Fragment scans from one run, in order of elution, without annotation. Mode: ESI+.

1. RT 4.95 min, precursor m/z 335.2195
```text
x=335.220 y=100
x=150.063 y=16
x=333.201 y=15
x=280.231 y=11
x=279.237 y=8
x=305.147 y=8
x=95.089 y=8
x=183.125 y=7
x=90.058 y=7
x=178.137 y=7
x=160.081 y=7
x=113.141 y=7
x=290.165 y=7
x=169.123 y=6
x=195.138 y=6
x=149.129 y=6
x=167.109 y=6
x=299.203 y=6
```

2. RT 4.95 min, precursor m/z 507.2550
```text
x=261.111 y=100
x=262.114 y=18
x=269.136 y=14
x=505.296 y=12
x=263.113 y=8
x=259.098 y=7
x=490.341 y=7
x=471.345 y=7
x=504.317 y=6
x=111.080 y=6
x=277.141 y=6
x=321.149 y=6
x=470.306 y=5
x=223.164 y=5
x=447.253 y=5
x=473.338 y=5
x=191.112 y=5
x=293.208 y=5
```

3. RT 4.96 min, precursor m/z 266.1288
```text
x=237.086 y=100
x=258.120 y=86
x=235.115 y=81
x=254.108 y=80
x=109.066 y=77
x=109.105 y=77
x=219.071 y=77
x=263.127 y=77
x=212.111 y=76
x=194.109 y=75
x=210.095 y=75
x=189.092 y=73
x=262.998 y=73
x=145.085 y=72
x=187.036 y=72
x=182.032 y=71
x=203.168 y=71
x=232.176 y=71
```

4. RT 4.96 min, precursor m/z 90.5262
```text
x=88.025 y=100
x=79.017 y=74
x=81.016 y=52
x=88.069 y=9
```

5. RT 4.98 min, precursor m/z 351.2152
```text
x=351.217 y=100
x=301.173 y=28
x=289.188 y=28
x=277.210 y=25
x=330.170 y=24
x=249.150 y=22
x=340.675 y=21
x=349.212 y=20
x=230.091 y=19
x=299.124 y=19
x=163.078 y=19
x=147.111 y=18
x=245.068 y=17
x=293.218 y=17
x=299.271 y=17
x=342.145 y=17
x=183.098 y=17
x=313.183 y=17
```

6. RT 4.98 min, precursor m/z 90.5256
```text
x=88.023 y=100
x=79.016 y=50
x=76.515 y=44
x=79.148 y=27
x=79.263 y=17
```

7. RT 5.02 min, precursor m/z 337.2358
```text
x=337.234 y=100
x=317.180 y=21
x=99.079 y=18
x=335.218 y=17
x=319.232 y=15
x=133.101 y=14
x=164.080 y=14
x=261.186 y=13
x=161.089 y=13
x=109.066 y=12
x=109.111 y=12
x=124.091 y=12
x=163.110 y=12
x=149.134 y=12
x=126.068 y=12
x=146.100 y=12
x=256.796 y=12
x=296.263 y=12
```

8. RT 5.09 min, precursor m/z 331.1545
```text
x=148.988 y=100
x=265.216 y=29
x=331.150 y=23
x=151.112 y=21
x=127.110 y=18
x=293.205 y=18
x=329.197 y=16
x=137.099 y=15
x=311.222 y=14
x=175.104 y=14
x=247.211 y=14
x=146.988 y=13
x=313.188 y=13
x=98.986 y=13
x=157.118 y=13
x=225.085 y=13
x=252.247 y=13
x=312.208 y=13
```

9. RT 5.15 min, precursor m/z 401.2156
```text
x=270.243 y=100
x=226.222 y=16
x=201.117 y=15
x=111.046 y=13
x=183.099 y=12
x=329.177 y=11
x=113.984 y=11
x=93.074 y=10
x=211.133 y=10
x=157.111 y=10
x=187.093 y=10
x=285.100 y=9
x=147.082 y=9
x=97.102 y=9
x=189.123 y=9
x=305.060 y=9
x=217.115 y=9
x=211.174 y=9
```

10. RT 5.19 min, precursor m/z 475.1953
```text
x=149.060 y=100
x=117.092 y=40
x=193.087 y=30
x=105.034 y=25
x=341.103 y=23
x=150.061 y=13
x=239.128 y=11
x=163.074 y=11
x=145.099 y=9
x=405.160 y=8
x=369.135 y=8
x=189.127 y=7
x=183.105 y=7
x=249.181 y=7
x=211.098 y=7
x=456.276 y=7
x=365.221 y=7
x=193.117 y=6
```

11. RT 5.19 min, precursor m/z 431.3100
```text
x=254.247 y=100
x=255.249 y=30
x=341.133 y=18
x=366.135 y=18
x=365.128 y=16
x=298.268 y=13
x=342.132 y=12
x=191.104 y=11
x=127.110 y=11
x=239.126 y=11
x=267.072 y=9
x=347.112 y=8
x=299.262 y=8
x=395.265 y=8
x=189.107 y=8
x=415.329 y=7
x=314.190 y=7
x=364.141 y=7
```

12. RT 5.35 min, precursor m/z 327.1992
```text
x=327.199 y=100
x=311.225 y=30
x=119.087 y=27
x=247.201 y=23
x=185.026 y=18
x=309.244 y=18
x=121.101 y=16
x=163.142 y=16
x=225.121 y=15
x=183.139 y=15
x=187.080 y=15
x=85.101 y=14
x=189.111 y=14
x=209.112 y=14
x=297.311 y=14
x=107.088 y=14
x=151.114 y=14
x=211.099 y=13
```

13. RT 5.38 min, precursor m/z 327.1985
```text
x=327.197 y=100
x=99.119 y=61
x=199.042 y=60
x=171.017 y=55
x=109.101 y=43
x=295.267 y=34
x=97.065 y=33
x=221.127 y=32
x=155.107 y=31
x=107.088 y=31
x=74.913 y=30
x=167.106 y=30
x=181.118 y=30
x=99.049 y=30
x=309.244 y=30
x=200.040 y=29
x=174.005 y=28
x=95.089 y=26
```

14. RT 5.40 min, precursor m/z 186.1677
```text
x=186.169 y=100
x=128.102 y=15
x=142.124 y=14
x=182.153 y=14
x=154.129 y=14
x=129.097 y=13
x=134.052 y=13
x=167.140 y=13
x=130.102 y=12
x=180.018 y=12
x=139.113 y=12
x=149.102 y=11
x=81.070 y=10
x=163.114 y=10
x=123.118 y=10
x=142.097 y=10
x=105.034 y=10
x=167.107 y=9
```

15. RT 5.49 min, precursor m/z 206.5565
```text
x=105.033 y=100
x=195.051 y=72
x=204.053 y=53
x=179.000 y=28
x=186.053 y=19
x=189.098 y=16
x=160.993 y=16
x=132.973 y=15
x=106.036 y=15
x=135.120 y=15
x=181.003 y=14
x=137.096 y=13
x=197.014 y=12
x=146.078 y=12
x=192.084 y=12
x=196.986 y=10
x=187.145 y=9
```

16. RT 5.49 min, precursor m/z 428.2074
```text
x=114.092 y=100
x=149.060 y=16
x=115.095 y=11
x=298.274 y=3
```

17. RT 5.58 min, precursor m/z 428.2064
```text
x=114.092 y=100
x=149.061 y=15
x=115.094 y=10
x=298.273 y=4
x=426.152 y=3
```

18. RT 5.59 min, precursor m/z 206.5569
```text
x=105.034 y=100
x=195.047 y=99
x=160.993 y=28
x=197.012 y=28
x=106.036 y=24
x=196.123 y=22
x=204.063 y=21
x=186.040 y=19
x=179.005 y=17
x=150.985 y=14
x=196.044 y=12
x=201.175 y=11
x=149.100 y=11
x=150.906 y=10
x=87.042 y=10
x=105.075 y=9
x=185.043 y=9
x=168.995 y=9
```

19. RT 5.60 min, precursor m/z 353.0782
```text
x=313.183 y=100
x=261.222 y=71
x=332.189 y=69
x=353.080 y=64
x=135.118 y=60
x=99.082 y=59
x=123.118 y=56
x=331.194 y=56
x=243.208 y=53
x=337.229 y=47
x=279.236 y=46
x=105.035 y=46
x=319.230 y=41
x=129.092 y=38
x=97.069 y=37
x=121.093 y=36
x=278.151 y=35
x=252.162 y=34
```

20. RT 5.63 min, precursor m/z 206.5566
```text
x=105.034 y=100
x=195.049 y=54
x=204.053 y=35
x=197.014 y=23
x=179.001 y=20
x=186.039 y=16
x=160.993 y=13
x=106.038 y=11
x=202.132 y=9
x=197.035 y=8
x=102.068 y=7
x=132.970 y=7
x=91.053 y=7
x=196.044 y=7
x=93.068 y=7
x=179.036 y=7
x=162.001 y=6
x=194.114 y=5
```

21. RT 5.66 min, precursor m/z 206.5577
```text
x=105.033 y=100
x=195.051 y=42
x=197.015 y=25
x=160.992 y=23
x=195.116 y=16
x=179.002 y=16
x=106.038 y=12
x=100.912 y=9
x=191.872 y=9
x=195.141 y=8
x=181.124 y=8
x=204.053 y=8
x=121.112 y=8
x=151.065 y=7
x=137.097 y=7
x=114.091 y=7
x=194.969 y=7
x=161.993 y=7
```

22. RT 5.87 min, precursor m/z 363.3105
```text
x=363.309 y=100
x=89.059 y=47
x=177.115 y=44
x=195.125 y=38
x=151.097 y=27
x=133.086 y=25
x=205.082 y=23
x=257.250 y=21
x=332.678 y=18
x=347.219 y=18
x=251.241 y=17
x=155.112 y=16
x=268.185 y=15
x=114.090 y=15
x=149.022 y=14
x=187.069 y=14
x=289.100 y=14
x=164.118 y=13
```

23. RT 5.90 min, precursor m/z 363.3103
```text
x=363.308 y=100
x=195.121 y=42
x=89.057 y=39
x=133.084 y=37
x=320.296 y=31
x=123.081 y=25
x=139.080 y=24
x=355.181 y=23
x=107.080 y=22
x=246.140 y=21
x=145.814 y=18
x=127.072 y=18
x=193.132 y=18
x=85.106 y=17
x=179.074 y=17
x=263.201 y=17
x=324.182 y=17
x=78.013 y=17
```

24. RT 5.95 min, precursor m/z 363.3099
```text
x=363.310 y=100
x=89.060 y=81
x=195.123 y=73
x=296.297 y=51
x=307.091 y=39
x=320.292 y=37
x=315.673 y=34
x=99.067 y=31
x=294.199 y=29
x=107.087 y=28
x=128.107 y=27
x=143.085 y=27
x=165.088 y=27
x=329.238 y=27
x=353.179 y=27
x=213.045 y=27
x=205.143 y=26
x=126.023 y=25
```

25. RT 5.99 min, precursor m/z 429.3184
```text
x=429.319 y=100
x=298.274 y=17
x=114.091 y=9
x=411.356 y=4
x=311.164 y=3
x=221.141 y=3
x=277.200 y=3
x=427.281 y=3
x=160.965 y=2
x=333.676 y=2
x=371.043 y=2
x=365.120 y=2
x=207.223 y=2
x=107.085 y=2
x=191.110 y=2
x=356.209 y=2
x=409.194 y=2
x=175.148 y=2
```

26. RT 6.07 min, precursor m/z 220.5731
```text
x=105.034 y=100
x=209.064 y=54
x=197.011 y=36
x=160.990 y=33
x=215.025 y=29
x=218.073 y=22
x=106.041 y=19
x=210.069 y=16
x=105.053 y=14
x=179.001 y=14
x=112.120 y=13
x=200.060 y=13
x=219.032 y=12
x=136.046 y=11
x=206.114 y=11
x=161.990 y=10
x=180.004 y=10
x=163.073 y=10
```

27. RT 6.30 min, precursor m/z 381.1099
```text
x=341.216 y=100
x=381.111 y=86
x=209.110 y=36
x=135.120 y=33
x=342.220 y=31
x=360.220 y=30
x=355.210 y=26
x=247.174 y=25
x=359.230 y=24
x=369.142 y=24
x=151.109 y=24
x=105.036 y=23
x=149.095 y=23
x=213.056 y=22
x=343.264 y=22
x=251.206 y=22
x=285.155 y=22
x=379.217 y=22
```

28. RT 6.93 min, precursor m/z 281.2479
```text
x=281.251 y=100
x=97.102 y=84
x=109.100 y=75
x=213.130 y=61
x=245.229 y=58
x=95.088 y=47
x=147.117 y=45
x=171.138 y=45
x=265.248 y=42
x=179.144 y=41
x=135.116 y=41
x=193.157 y=41
x=111.118 y=40
x=151.151 y=40
x=107.086 y=39
x=112.118 y=38
x=113.098 y=38
x=155.140 y=35
```

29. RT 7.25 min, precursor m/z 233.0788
```text
x=233.079 y=100
x=173.097 y=14
x=172.095 y=14
x=219.130 y=9
x=209.059 y=9
x=163.063 y=8
x=91.095 y=7
x=91.902 y=7
x=179.115 y=7
x=86.991 y=6
x=111.053 y=6
x=150.073 y=6
x=131.086 y=6
x=131.145 y=6
x=215.145 y=6
x=214.129 y=5
x=175.125 y=5
x=190.072 y=4
```

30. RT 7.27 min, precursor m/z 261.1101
```text
x=261.111 y=100
x=209.157 y=10
x=111.116 y=8
x=149.095 y=8
x=227.169 y=6
x=110.071 y=6
x=221.088 y=5
x=135.870 y=5
x=220.084 y=4
x=163.106 y=4
x=243.142 y=4
x=203.083 y=4
x=225.145 y=4
x=188.956 y=4
x=258.865 y=3
x=216.904 y=3
x=243.207 y=3
```

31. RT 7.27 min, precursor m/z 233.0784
```text
x=233.080 y=100
x=172.098 y=19
x=87.044 y=15
x=105.036 y=10
x=123.123 y=9
x=179.003 y=8
x=213.844 y=8
x=216.071 y=7
x=201.104 y=7
x=186.010 y=6
x=189.079 y=6
x=173.101 y=6
x=131.090 y=5
x=192.136 y=5
x=155.114 y=4
x=199.972 y=3
```

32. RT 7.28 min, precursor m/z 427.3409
```text
x=427.340 y=100
x=411.362 y=10
x=251.181 y=6
x=355.221 y=4
x=301.141 y=4
x=122.101 y=4
x=237.226 y=4
x=199.150 y=4
x=225.072 y=3
x=261.276 y=3
x=305.210 y=3
x=411.318 y=3
x=374.660 y=3
x=341.306 y=3
x=191.109 y=3
x=371.162 y=3
x=187.151 y=3
x=383.304 y=3
```

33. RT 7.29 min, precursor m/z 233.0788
```text
x=233.080 y=100
x=172.098 y=16
x=87.042 y=12
x=136.083 y=9
x=191.963 y=9
x=177.034 y=7
x=166.096 y=7
x=197.017 y=7
x=203.054 y=7
x=172.195 y=6
x=174.102 y=6
x=172.130 y=3
x=149.024 y=2
x=215.110 y=1
```

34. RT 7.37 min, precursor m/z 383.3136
```text
x=383.315 y=100
x=381.405 y=12
x=177.126 y=11
x=381.357 y=8
x=148.101 y=7
x=241.094 y=7
x=283.034 y=7
x=227.109 y=7
x=148.121 y=6
x=143.090 y=6
x=100.073 y=6
x=109.103 y=6
x=217.203 y=6
x=109.063 y=6
x=186.985 y=6
x=187.066 y=6
x=195.063 y=6
x=241.138 y=6
```

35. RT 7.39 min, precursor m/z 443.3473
```text
x=443.341 y=100
x=441.322 y=41
x=425.338 y=34
x=409.342 y=20
x=410.343 y=20
x=391.334 y=20
x=217.193 y=18
x=225.160 y=18
x=135.118 y=17
x=151.095 y=17
x=175.148 y=17
x=285.242 y=16
x=399.360 y=16
x=261.219 y=15
x=427.327 y=15
x=285.186 y=14
x=185.144 y=14
x=159.079 y=14
```

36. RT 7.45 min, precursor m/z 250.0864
```text
x=250.090 y=100
x=231.215 y=90
x=232.074 y=81
x=204.077 y=58
x=176.061 y=57
x=105.033 y=49
x=203.074 y=46
x=106.035 y=35
x=164.108 y=35
x=208.080 y=34
x=232.213 y=30
x=182.090 y=30
x=233.081 y=30
x=128.049 y=29
x=152.081 y=29
x=165.167 y=29
x=175.035 y=29
x=133.021 y=26
```

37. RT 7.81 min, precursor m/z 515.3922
```text
x=515.391 y=100
x=133.084 y=7
x=507.349 y=7
x=239.240 y=7
x=89.061 y=6
x=257.248 y=5
x=513.345 y=5
x=258.258 y=4
x=166.088 y=4
x=155.184 y=4
x=97.100 y=3
x=477.320 y=3
x=513.420 y=3
x=512.434 y=3
x=513.453 y=3
x=102.070 y=3
x=199.127 y=3
x=221.141 y=3
```

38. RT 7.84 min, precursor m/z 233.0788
```text
x=233.079 y=100
x=172.099 y=39
x=87.044 y=12
x=130.091 y=6
x=173.108 y=6
x=173.086 y=6
x=171.874 y=3
```

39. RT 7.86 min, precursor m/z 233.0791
```text
x=233.081 y=100
x=172.096 y=29
x=87.048 y=12
x=123.114 y=11
x=130.084 y=10
x=190.119 y=9
x=192.078 y=9
x=149.066 y=9
x=174.118 y=8
x=193.117 y=8
x=192.128 y=8
x=163.147 y=6
x=172.208 y=5
x=207.023 y=4
x=189.163 y=3
x=176.178 y=1
```

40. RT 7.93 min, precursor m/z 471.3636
```text
x=471.365 y=100
x=313.277 y=25
x=469.363 y=11
x=151.111 y=10
x=338.268 y=8
x=210.120 y=8
x=109.111 y=8
x=434.365 y=8
x=155.106 y=8
x=420.210 y=8
x=413.375 y=8
x=453.193 y=8
x=233.157 y=8
x=169.107 y=7
x=439.356 y=7
x=195.155 y=7
x=177.111 y=7
x=191.180 y=7
```

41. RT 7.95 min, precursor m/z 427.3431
```text
x=427.341 y=100
x=425.289 y=29
x=425.333 y=23
x=163.149 y=20
x=425.370 y=20
x=187.147 y=17
x=365.317 y=17
x=425.345 y=16
x=409.351 y=16
x=257.188 y=15
x=162.135 y=15
x=109.101 y=14
x=121.102 y=14
x=160.094 y=14
x=288.262 y=14
x=107.087 y=14
x=229.197 y=14
x=108.092 y=13
```

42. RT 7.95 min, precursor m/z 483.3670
```text
x=483.368 y=100
x=481.350 y=71
x=172.115 y=23
x=442.131 y=19
x=227.127 y=16
x=466.378 y=15
x=97.103 y=14
x=119.089 y=14
x=441.133 y=13
x=176.102 y=13
x=467.372 y=12
x=113.063 y=12
x=189.171 y=12
x=231.220 y=12
x=352.321 y=12
x=301.225 y=12
x=229.148 y=11
x=313.251 y=11
```

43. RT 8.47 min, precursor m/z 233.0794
```text
x=233.081 y=100
x=172.099 y=18
x=107.063 y=7
x=191.159 y=6
x=214.085 y=5
x=230.924 y=4
x=116.072 y=3
```

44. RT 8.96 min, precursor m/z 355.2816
```text
x=355.280 y=100
x=353.360 y=40
x=125.101 y=17
x=240.730 y=17
x=261.214 y=16
x=337.292 y=15
x=338.337 y=15
x=296.146 y=15
x=123.094 y=14
x=323.231 y=14
x=263.720 y=14
x=135.116 y=13
x=165.088 y=12
x=353.124 y=12
x=249.131 y=12
x=310.312 y=11
x=311.181 y=11
x=353.265 y=10
```

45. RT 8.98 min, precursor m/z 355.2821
```text
x=355.284 y=100
x=228.135 y=17
x=353.351 y=17
x=99.083 y=16
x=280.154 y=15
x=216.934 y=12
x=210.213 y=12
x=353.264 y=12
x=111.120 y=11
x=295.288 y=11
x=155.179 y=10
x=208.976 y=10
x=211.166 y=10
x=221.088 y=9
x=353.139 y=9
x=242.842 y=9
x=135.116 y=8
x=165.169 y=8
```

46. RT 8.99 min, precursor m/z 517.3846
```text
x=233.113 y=100
x=517.386 y=77
x=477.305 y=44
x=235.131 y=37
x=515.395 y=35
x=515.439 y=27
x=234.118 y=26
x=514.335 y=21
x=90.979 y=21
x=195.132 y=21
x=115.079 y=20
x=362.147 y=20
x=101.070 y=20
x=192.098 y=20
x=263.162 y=19
x=416.400 y=18
x=506.658 y=18
x=97.081 y=18
```

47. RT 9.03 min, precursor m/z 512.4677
```text
x=512.463 y=100
x=469.369 y=54
x=212.134 y=52
x=211.132 y=39
x=509.367 y=36
x=510.397 y=36
x=124.112 y=33
x=509.409 y=33
x=471.366 y=31
x=341.192 y=28
x=459.287 y=27
x=146.118 y=26
x=267.274 y=25
x=495.399 y=25
x=133.083 y=25
x=106.071 y=24
x=496.306 y=23
x=161.086 y=23
```

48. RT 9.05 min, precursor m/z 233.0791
```text
x=233.080 y=100
x=172.098 y=36
x=216.097 y=13
x=130.086 y=9
x=174.097 y=8
x=188.096 y=8
x=173.099 y=8
x=185.885 y=7
x=174.068 y=7
x=209.916 y=7
x=182.120 y=7
x=215.098 y=7
x=215.129 y=7
x=192.144 y=6
x=195.205 y=6
x=214.131 y=5
x=87.043 y=5
x=178.819 y=5
```

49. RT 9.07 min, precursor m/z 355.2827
```text
x=355.282 y=100
x=244.900 y=9
x=353.356 y=8
x=95.083 y=7
x=188.912 y=7
x=124.084 y=6
x=161.119 y=6
x=249.267 y=6
x=353.257 y=6
x=353.195 y=6
x=238.846 y=6
x=126.081 y=5
x=196.833 y=5
x=241.128 y=5
x=269.166 y=5
x=353.688 y=5
x=268.162 y=5
x=240.086 y=5
```

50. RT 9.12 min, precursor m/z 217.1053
```text
x=217.104 y=100
x=144.108 y=17
x=131.088 y=14
x=158.087 y=14
x=134.068 y=13
x=176.128 y=12
x=80.946 y=11
x=173.109 y=11
x=82.065 y=10
x=87.044 y=10
x=200.116 y=9
x=199.124 y=9
x=174.126 y=8
x=186.107 y=7
x=214.891 y=3
x=174.071 y=3
```

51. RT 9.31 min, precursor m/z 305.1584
```text
x=305.159 y=100
x=303.134 y=10
x=220.075 y=9
x=124.089 y=9
x=125.080 y=9
x=262.105 y=9
x=286.159 y=9
x=187.099 y=9
x=287.223 y=9
x=288.100 y=9
x=249.143 y=8
x=289.231 y=8
x=202.143 y=8
x=115.082 y=7
x=183.141 y=7
x=180.178 y=7
x=234.080 y=7
x=303.174 y=7
```

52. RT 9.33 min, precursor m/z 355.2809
```text
x=355.281 y=100
x=353.351 y=32
x=111.118 y=19
x=271.198 y=15
x=353.258 y=14
x=184.951 y=14
x=353.093 y=14
x=353.303 y=13
x=125.080 y=13
x=273.150 y=13
x=324.150 y=13
x=188.980 y=13
x=337.288 y=13
x=198.124 y=12
x=338.344 y=12
x=231.087 y=12
x=168.098 y=11
x=283.174 y=11
```

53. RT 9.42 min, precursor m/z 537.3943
```text
x=537.396 y=100
x=522.486 y=5
x=535.305 y=3
x=337.110 y=3
x=131.070 y=3
x=535.344 y=3
x=250.252 y=3
x=145.013 y=3
x=251.260 y=3
x=535.860 y=3
x=303.216 y=2
x=239.993 y=2
x=526.590 y=2
x=535.491 y=2
x=89.059 y=2
x=284.225 y=2
x=175.016 y=2
x=439.875 y=2
```

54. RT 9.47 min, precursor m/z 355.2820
```text
x=355.287 y=100
x=217.080 y=20
x=271.231 y=15
x=139.150 y=14
x=327.703 y=12
x=226.154 y=11
x=179.186 y=11
x=353.352 y=11
x=195.174 y=11
x=310.305 y=11
x=138.104 y=11
x=97.100 y=10
x=310.834 y=10
x=313.145 y=9
x=188.103 y=9
x=190.099 y=9
x=107.054 y=8
x=254.085 y=8
```

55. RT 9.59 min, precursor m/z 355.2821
```text
x=355.284 y=100
x=353.352 y=21
x=195.197 y=16
x=274.197 y=15
x=292.252 y=11
x=186.051 y=10
x=188.909 y=10
x=221.003 y=10
x=308.997 y=10
x=339.231 y=10
x=214.108 y=9
x=255.101 y=9
x=353.188 y=8
x=222.118 y=8
x=242.842 y=8
x=249.247 y=8
x=272.156 y=8
x=353.258 y=8
```

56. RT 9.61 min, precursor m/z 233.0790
```text
x=233.079 y=100
x=172.098 y=17
x=192.090 y=7
x=190.900 y=6
x=191.911 y=6
x=87.045 y=5
x=173.102 y=5
x=163.002 y=5
x=109.076 y=4
x=124.089 y=4
x=216.106 y=4
x=130.095 y=4
x=192.109 y=4
x=131.093 y=3
x=185.883 y=3
x=94.934 y=3
x=187.126 y=3
```

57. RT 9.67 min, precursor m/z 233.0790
```text
x=233.079 y=100
x=172.098 y=16
x=190.899 y=10
x=161.071 y=6
x=87.044 y=6
x=134.071 y=6
x=176.131 y=5
x=88.045 y=5
x=93.068 y=5
x=86.058 y=5
x=191.886 y=5
x=174.131 y=5
x=107.964 y=4
x=222.827 y=4
x=229.178 y=2
```

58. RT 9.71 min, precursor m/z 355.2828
```text
x=355.283 y=100
x=161.018 y=16
x=353.349 y=16
x=353.229 y=14
x=245.093 y=13
x=348.941 y=13
x=303.230 y=13
x=175.064 y=13
x=333.179 y=13
x=120.992 y=12
x=153.130 y=12
x=226.944 y=12
x=304.148 y=12
x=353.076 y=11
x=193.006 y=10
x=209.189 y=10
x=317.162 y=10
x=337.326 y=10
```

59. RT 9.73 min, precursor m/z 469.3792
```text
x=469.374 y=100
x=467.407 y=56
x=467.357 y=35
x=245.059 y=21
x=284.840 y=21
x=467.212 y=19
x=285.155 y=18
x=194.079 y=17
x=261.117 y=17
x=172.086 y=17
x=219.168 y=17
x=337.104 y=17
x=288.168 y=17
x=301.053 y=17
x=442.336 y=16
x=467.462 y=16
x=233.082 y=15
x=387.922 y=15
```

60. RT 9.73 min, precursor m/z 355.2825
```text
x=355.280 y=100
x=353.355 y=62
x=288.948 y=19
x=124.087 y=16
x=172.102 y=15
x=214.802 y=13
x=82.946 y=12
x=269.150 y=12
x=336.731 y=12
x=217.116 y=12
x=189.049 y=11
x=227.205 y=11
x=184.889 y=11
x=251.119 y=11
x=261.109 y=10
x=158.961 y=9
x=216.928 y=9
x=148.937 y=9
```

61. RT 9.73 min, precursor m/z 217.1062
```text
x=217.108 y=100
x=80.948 y=40
x=158.082 y=34
x=90.979 y=24
x=163.096 y=22
x=107.061 y=19
x=95.061 y=18
x=129.075 y=16
x=143.150 y=16
x=101.062 y=15
x=158.964 y=13
x=144.103 y=12
x=175.109 y=12
x=178.124 y=11
x=200.122 y=11
x=159.117 y=11
x=158.809 y=7
x=199.127 y=6
```

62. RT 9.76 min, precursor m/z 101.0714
```text
x=101.072 y=100
x=78.765 y=8
```

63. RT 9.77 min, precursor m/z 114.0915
```text
x=114.092 y=100
x=96.080 y=7
```

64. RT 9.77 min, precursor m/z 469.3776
```text
x=469.379 y=100
x=467.416 y=28
x=233.077 y=14
x=262.109 y=14
x=287.175 y=14
x=467.351 y=12
x=184.892 y=11
x=129.104 y=11
x=336.894 y=10
x=466.288 y=10
x=300.122 y=9
x=467.386 y=9
x=252.232 y=9
x=466.460 y=9
x=269.864 y=8
x=258.126 y=8
x=261.108 y=8
x=467.792 y=8
```

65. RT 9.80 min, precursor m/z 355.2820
```text
x=355.280 y=100
x=353.354 y=14
x=311.167 y=12
x=309.130 y=10
x=130.088 y=10
x=325.239 y=10
x=148.932 y=9
x=310.831 y=9
x=127.135 y=9
x=188.994 y=9
x=299.144 y=9
x=311.210 y=9
x=214.198 y=8
x=246.071 y=7
x=272.149 y=7
x=313.120 y=7
x=337.332 y=7
x=353.310 y=7
```

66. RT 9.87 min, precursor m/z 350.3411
```text
x=350.341 y=100
x=95.091 y=16
x=303.351 y=16
x=233.083 y=16
x=246.293 y=14
x=321.323 y=14
x=149.134 y=14
x=148.991 y=13
x=210.072 y=12
x=250.127 y=11
x=210.006 y=10
x=306.172 y=10
x=322.320 y=10
x=333.208 y=10
x=221.221 y=10
x=292.109 y=10
x=216.921 y=10
x=226.959 y=10
```

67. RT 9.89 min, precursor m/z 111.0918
```text
x=111.092 y=100
x=94.344 y=6
```

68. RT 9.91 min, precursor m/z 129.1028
```text
x=129.102 y=100
x=88.079 y=8
```

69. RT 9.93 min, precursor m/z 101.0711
```text
x=101.071 y=100
x=89.661 y=13
```

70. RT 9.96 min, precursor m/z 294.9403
```text
x=226.951 y=100
x=158.964 y=62
x=293.174 y=24
x=255.066 y=23
x=223.118 y=21
x=293.261 y=19
x=213.112 y=18
x=254.143 y=18
x=225.112 y=17
x=90.976 y=17
x=293.144 y=17
x=250.124 y=15
x=268.143 y=15
x=268.958 y=15
x=124.073 y=15
x=292.916 y=14
x=214.103 y=14
x=249.147 y=13
```

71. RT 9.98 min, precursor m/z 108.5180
```text
x=98.013 y=100
x=88.002 y=79
```

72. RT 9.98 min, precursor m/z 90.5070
```text
x=87.006 y=100
x=89.002 y=94
x=88.006 y=88
x=88.022 y=86
x=79.016 y=84
x=78.004 y=50
x=78.996 y=42
x=88.088 y=9
```

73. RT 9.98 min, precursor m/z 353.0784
```text
x=336.307 y=100
x=351.187 y=94
x=230.142 y=91
x=223.882 y=90
x=246.883 y=87
x=342.880 y=80
x=353.077 y=80
x=270.064 y=74
x=277.098 y=72
x=322.884 y=72
x=334.294 y=71
x=195.997 y=68
x=230.951 y=68
x=351.221 y=68
x=182.891 y=67
x=314.029 y=64
x=336.176 y=62
x=101.056 y=58
```

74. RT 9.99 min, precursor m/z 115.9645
```text
x=115.965 y=100
x=98.960 y=23
x=97.974 y=13
x=84.078 y=12
x=74.938 y=12
x=100.089 y=11
x=94.076 y=11
x=92.947 y=9
x=97.040 y=9
x=93.960 y=8
x=102.948 y=6
x=98.049 y=4
```

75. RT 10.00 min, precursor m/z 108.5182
```text
x=98.014 y=100
x=96.011 y=46
x=87.004 y=37
x=89.009 y=17
x=95.029 y=14
x=88.008 y=13
x=86.006 y=13
x=99.095 y=12
x=107.013 y=12
x=100.011 y=12
x=91.961 y=12
x=91.029 y=11
x=77.996 y=10
x=80.938 y=10
x=99.986 y=9
x=99.010 y=9
x=95.917 y=9
x=77.904 y=9
```

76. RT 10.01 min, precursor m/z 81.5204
```text
x=79.018 y=100
x=80.016 y=5
```

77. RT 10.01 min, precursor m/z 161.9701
```text
x=116.972 y=100
x=117.979 y=82
x=84.960 y=70
x=99.970 y=63
x=125.985 y=63
x=143.997 y=60
x=115.963 y=54
x=127.976 y=53
x=142.962 y=45
x=159.972 y=44
x=138.982 y=36
x=161.971 y=35
x=114.957 y=34
x=97.968 y=33
x=141.959 y=33
x=133.976 y=31
x=141.061 y=30
x=126.963 y=29
```

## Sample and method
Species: Homo sapiens
Instrument: maXis (Bruker Daltonics maXis series)
Preparation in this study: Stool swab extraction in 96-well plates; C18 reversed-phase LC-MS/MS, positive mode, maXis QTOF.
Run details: material: human stool
Dataset: High/Low Biomass Swab/Extraction Study - C18-LC-MS/MS - Positive polarity
Keywords: HighBiomass, LowBiomass
Repository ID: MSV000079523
